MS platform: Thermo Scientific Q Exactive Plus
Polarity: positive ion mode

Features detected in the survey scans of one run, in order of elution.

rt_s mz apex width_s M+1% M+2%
11 118.086 2.8e6 3 - -
14 113.964 1.7e6 28 - -
16 114.091 2.4e6 7 - -
17 88.076 2.2e6 10 - -
28 88.076 2.2e6 4 - -
30 118.086 2.8e6 25 - -
37 182.432 8.2e5 3 - -
38 300.160 4.6e6 4 30 -
38 210.129 2.2e6 4 - -
38 219.134 1.3e6 4 15 -
38 201.123 1.2e6 4 - -
38 92.042 1.1e6 5 - -
38 291.155 1.0e6 3 - -
38 233.137 7.6e5 4 - -
38 124.039 7.0e5 4 - -
38 224.132 5.9e5 6 - -
38 129.138 1.7e6 6 - -
38 142.074 7.8e5 4 - -
38 192.118 6.2e5 4 - -
39 112.112 1.6e6 7 - -
39 228.614 9.3e5 5 - -
39 187.056 7.6e5 4 - -
39 223.616 6.9e5 4 - -
40 124.041 4.6e6 4 - -
40 105.003 4.4e6 3 11 15
40 141.051 3.8e6 4 - -
40 182.962 3.5e6 3 22 31
40 423.954 3.5e6 3 - -
40 118.035 3.5e6 4 - -
40 97.991 3.3e6 4 - -
40 260.010 3.2e6 4 22 -
40 92.044 2.8e6 4 - -
40 280.993 2.7e6 4 - -
40 185.023 2.4e6 4 - -
40 286.958 2.3e6 3 - -
40 425.951 2.2e6 3 - -
40 283.026 2.0e6 4 - -
40 268.948 1.9e6 3 - -
40 398.906 1.8e6 3 - -
40 424.956 1.8e6 3 - -
40 142.035 1.8e6 4 - -
40 400.939 1.7e6 3 41 -
40 100.548 1.7e6 3 - -
40 129.979 1.6e6 4 - -
40 309.974 1.4e6 3 - -
40 245.995 1.3e6 3 - -
40 108.536 1.1e6 3 - -
40 284.027 1.0e6 3 - -
40 355.980 1.0e6 3 - -
40 439.932 9.7e5 3 - -
40 337.969 9.7e5 3 - -
40 287.959 9.3e5 3 - -
40 382.928 9.2e5 2 - -
40 327.985 8.7e5 2 - -
40 284.925 7.9e5 3 - -
40 288.956 7.8e5 3 - -
40 269.949 7.8e5 3 - -
40 111.006 7.4e5 3 - -
40 165.051 7.0e5 3 - -
40 301.151 6.8e5 5 - -
40 120.032 6.6e5 3 - -
41 139.527 4.9e6 4 - -
41 91.027 4.7e6 3 - -
41 136.008 4.7e6 3 - -
41 102.091 4.5e6 4 - -
41 171.098 3.5e6 4 18 -
41 234.961 3.4e6 3 - -
41 214.917 3.1e6 3 - -
41 149.953 2.7e6 4 - -
41 111.039 2.6e6 3 - -
41 147.516 2.2e6 2 - -
41 88.953 1.9e6 4 - -
41 92.522 1.9e6 3 - -
41 353.946 1.9e6 2 - -
41 109.081 1.9e6 4 - -
41 124.086 1.7e6 4 - -
41 162.007 1.6e6 4 - -
41 255.944 1.5e6 3 - -
41 312.920 1.5e6 2 - -
41 140.526 1.5e6 3 - -
41 140.028 1.4e6 4 - -
41 263.933 1.4e6 2 - -
41 330.931 1.3e6 2 - -
41 156.014 1.3e6 4 - -
41 91.024 1.3e6 2 - -
41 251.160 1.2e6 5 - -
41 187.075 1.1e6 4 - -
41 200.937 1.1e6 2 - -
41 128.519 1.1e6 3 - -
41 95.545 1.0e6 4 - -
41 153.948 9.1e5 4 - -
41 171.992 7.7e5 2 - -
41 158.165 7.5e5 4 - -
41 270.945 7.0e5 3 - -
41 285.023 6.9e5 5 - -
41 192.976 6.2e5 4 - -
41 80.050 6.0e5 5 - -
41 235.165 3.8e6 4 14 -
41 160.144 1.6e6 3 - -
41 131.129 1.4e6 4 - -
41 190.979 9.5e5 4 - -
41 258.181 9.3e5 5 - -
41 276.192 8.8e5 4 - -
41 234.181 8.8e5 4 - -
41 98.096 7.0e5 5 - -
41 223.124 6.8e5 4 - -
41 177.586 5.9e5 3 - -
42 148.110 3.9e6 3 - -
42 351.176 3.8e6 2 - -
42 187.600 3.7e6 3 - -
42 262.140 3.3e6 3 - -
42 247.098 3.1e6 3 - -
42 231.065 2.8e6 3 - -
42 236.113 2.4e6 2 - -
42 276.155 2.4e6 7 - -
42 410.213 2.4e6 3 - -
42 131.573 2.2e6 2 - -
42 210.602 2.2e6 2 - -
42 286.636 2.1e6 2 - -
42 163.589 2.1e6 3 - -
42 267.602 2.1e6 2 - -
42 174.118 2.0e6 2 - -
42 82.065 1.8e6 4 - -
42 161.128 1.8e6 3 - -
42 248.160 1.7e6 2 - -
42 204.134 1.3e6 3 - -
42 243.109 1.3e6 3 - -
42 277.631 1.2e6 3 - -
42 286.145 1.1e6 2 - -
42 218.150 1.1e6 3 - -
42 306.202 1.1e6 3 - -
42 261.156 7.5e5 3 - -
42 453.207 6.5e5 4 - -
42 221.149 6.1e5 4 - -
43 337.172 3.5e6 3 - -
43 263.160 2.2e6 5 - -
43 279.155 2.1e6 3 - -
43 260.124 1.8e6 2 - -
43 191.139 1.7e6 3 - -
43 157.074 1.7e6 3 - -
43 160.084 1.4e6 4 - -
43 318.129 1.4e6 3 - -
43 112.087 9.2e5 11 - -
43 83.061 6.9e5 6 - -
43 383.165 6.7e5 8 - -
43 182.092 3.1e6 4 - -
43 227.115 2.6e6 3 - -
43 158.092 1.9e6 5 - -
43 205.155 1.4e6 4 - -
43 170.092 1.3e6 6 - -
43 349.231 1.1e6 3 - -
43 347.121 1.0e6 3 - -
44 198.124 4.4e6 4 - -
44 114.589 3.7e6 3 - -
44 122.071 2.2e6 4 - -
44 243.074 2.1e6 3 - -
44 169.097 1.6e6 3 - -
44 260.197 9.7e5 3 - -
44 152.071 9.1e5 3 - -
44 203.139 8.5e5 4 - -
44 290.207 7.3e5 3 - -
45 187.126 4.9e6 3 - -
45 303.155 3.8e6 2 - -
45 145.097 3.6e6 4 - -
45 241.031 3.2e6 3 - -
45 180.087 1.6e6 6 - -
45 99.584 1.4e6 4 - -
45 288.119 1.3e6 5 - -
45 189.135 1.1e6 4 - -
45 196.095 9.6e5 2 - -
45 92.071 8.3e5 3 - -
46 202.191 3.8e6 4 - -
46 87.055 3.2e6 2 - -
46 304.161 3.1e6 3 - -
46 323.145 2.8e6 8 - -
46 90.091 2.8e6 2 - -
46 291.130 2.6e6 3 - -
46 232.166 2.5e6 4 - -
46 216.063 2.2e6 3 - -
46 122.586 2.2e6 4 - -
46 195.615 1.9e6 3 - -
46 116.586 1.8e6 4 - -
46 315.130 1.6e6 3 - -
46 233.124 1.4e6 3 - -
46 164.055 1.3e6 3 - -
46 217.155 1.3e6 3 - -
46 221.077 1.3e6 2 - -
46 172.072 9.7e5 4 - -
46 338.156 9.5e5 3 - -
46 317.145 9.4e5 5 - -
46 285.119 6.9e5 6 - -
46 147.084 6.5e5 4 - -
46 194.102 6.2e5 4 - -
46 238.092 3.4e6 6 - -
46 87.044 3.3e6 3 - -
46 191.066 3.2e6 3 - -
46 150.076 2.0e6 3 - -
46 90.058 1.9e6 3 - -
46 98.060 1.9e6 7 - -
46 295.114 1.5e6 3 - -
